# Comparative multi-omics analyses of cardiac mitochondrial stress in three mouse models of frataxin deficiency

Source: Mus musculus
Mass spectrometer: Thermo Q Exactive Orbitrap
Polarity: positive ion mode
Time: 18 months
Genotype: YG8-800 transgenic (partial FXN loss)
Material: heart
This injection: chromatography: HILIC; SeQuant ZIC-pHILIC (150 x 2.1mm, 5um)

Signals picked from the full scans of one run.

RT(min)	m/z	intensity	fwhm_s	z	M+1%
11.35	655.153	6.0e5	11	1	28
11.37	132.077	5.0e7	5	1	4
11.37	147.076	1.1e7	6	-	-
11.37	126.022	4.2e6	5	-	-
11.37	162.112	1.5e6	5	-	-
11.37	81.045	1.1e6	17	-	-
11.37	90.055	9.4e5	26	1	2
11.37	160.133	6.5e5	5	-	-
11.39	308.090	4.4e7	13	1	10
11.39	136.062	1.2e7	56	1	6
11.41	615.174	7.5e5	8	1	24
11.41	519.178	6.5e5	12	1	23
11.43	118.086	2.2e6	13	-	-
11.45	156.077	2.8e6	25	1	7
11.47	330.072	4.8e6	12	1	10
11.51	163.133	1.4e6	58	-	-
11.53	130.050	4.8e7	11	1	5
11.53	102.055	5.9e6	11	1	5
11.53	171.076	4.4e6	11	1	8
11.53	84.044	4.3e6	7	1	5
11.53	149.057	1.4e6	11	-	-
11.55	148.060	3.7e8	11	1	6
11.55	212.095	2.1e7	27	1	7
11.55	114.066	2.2e6	5	-	-
11.55	194.084	6.9e5	28	1	12
11.57	295.113	1.0e6	11	1	16
11.57	310.112	8.0e5	7	1	14
11.59	288.074	3.3e6	11	1	9
11.59	435.127	1.6e6	8	1	15
11.59	310.056	9.2e5	10	1	8
11.59	347.228	5.5e5	12	1	20
11.59	192.024	5.4e5	13	-	-
11.61	171.149	1.3e6	7	-	-
11.63	118.086	2.1e6	12	-	-
11.63	114.066	1.9e6	31	-	-
11.63	171.113	1.2e6	301	-	-
11.63	232.140	5.9e5	12	1	10
11.69	231.097	3.4e6	13	1	10
11.69	162.076	2.5e6	10	1	6
11.71	489.114	3.3e6	11	1	15
11.71	206.152	1.7e6	11	2	22
11.71	511.096	5.3e5	11	1	17
11.73	132.077	3.7e7	6	1	4
11.73	147.076	1.2e7	6	1	5
11.73	126.022	2.3e6	5	-	-
11.73	171.149	1.0e6	35	-	-
11.73	90.055	6.5e5	41	-	-
11.75	88.039	2.8e6	6	1	3
11.77	134.045	3.4e7	9	1	5
11.77	116.034	2.6e6	9	1	3
11.77	157.061	7.5e5	9	1	6
11.77	74.024	6.6e5	9	-	-
11.79	156.077	2.1e6	15	-	-
11.81	276.118	1.0e6	9	1	12
11.81	160.075	6.2e5	43	-	-
11.81	306.093	5.3e5	11	1	13
11.85	130.050	4.0e6	9	-	-
11.85	126.022	2.2e6	5	-	-
11.89	233.149	1.6e6	10	1	11
11.89	275.052	1.5e6	11	1	8
11.89	249.063	9.5e5	16	1	9
11.89	234.077	8.4e5	30	1	8
11.91	219.134	9.8e5	9	1	10
12.00	130.159	8.8e5	67	-	-
12.02	384.114	4.2e6	10	1	14
12.02	310.113	3.7e6	11	1	11
12.02	292.102	8.7e5	11	1	13
12.04	262.103	5.4e5	11	1	9
12.06	142.026	1.0e7	7	1	2
12.06	140.010	2.5e6	6	1	3
12.06	202.071	1.4e6	9	1	8
12.06	283.045	7.8e5	10	-	-
12.08	314.039	1.4e6	10	1	6
12.08	190.047	1.2e6	10	1	3
12.08	81.045	9.3e5	115	-	-
12.08	242.078	6.1e5	9	1	8
12.10	173.021	1.6e7	10	1	4
12.10	345.034	2.2e6	7	1	7
12.10	98.984	1.7e6	10	-	-
12.10	195.003	1.5e6	11	1	3
12.10	220.081	9.8e5	10	1	8
12.12	147.076	4.9e6	10	-	-
12.12	126.022	1.5e6	5	-	-
12.14	560.078	2.9e6	11	1	17
12.16	114.066	1.3e6	10	-	-
12.31	212.043	8.6e6	10	1	4
12.31	83.060	2.9e6	5	-	-
12.31	325.042	1.8e6	10	1	9
12.31	171.149	1.1e6	6	-	-
12.31	114.091	1.0e6	6	-	-
12.33	147.076	1.8e6	7	-	-
12.33	305.047	1.5e6	11	1	8
12.33	163.133	1.2e6	9	-	-
12.35	112.087	7.1e5	14	-	-
12.37	428.036	3.5e7	14	1	11
12.37	855.065	1.2e6	12	1	28
12.39	83.060	2.7e6	14	-	-
12.41	241.048	1.1e6	11	1	6
12.41	245.042	6.7e5	11	1	6
12.45	175.144	2.1e6	12	1	8
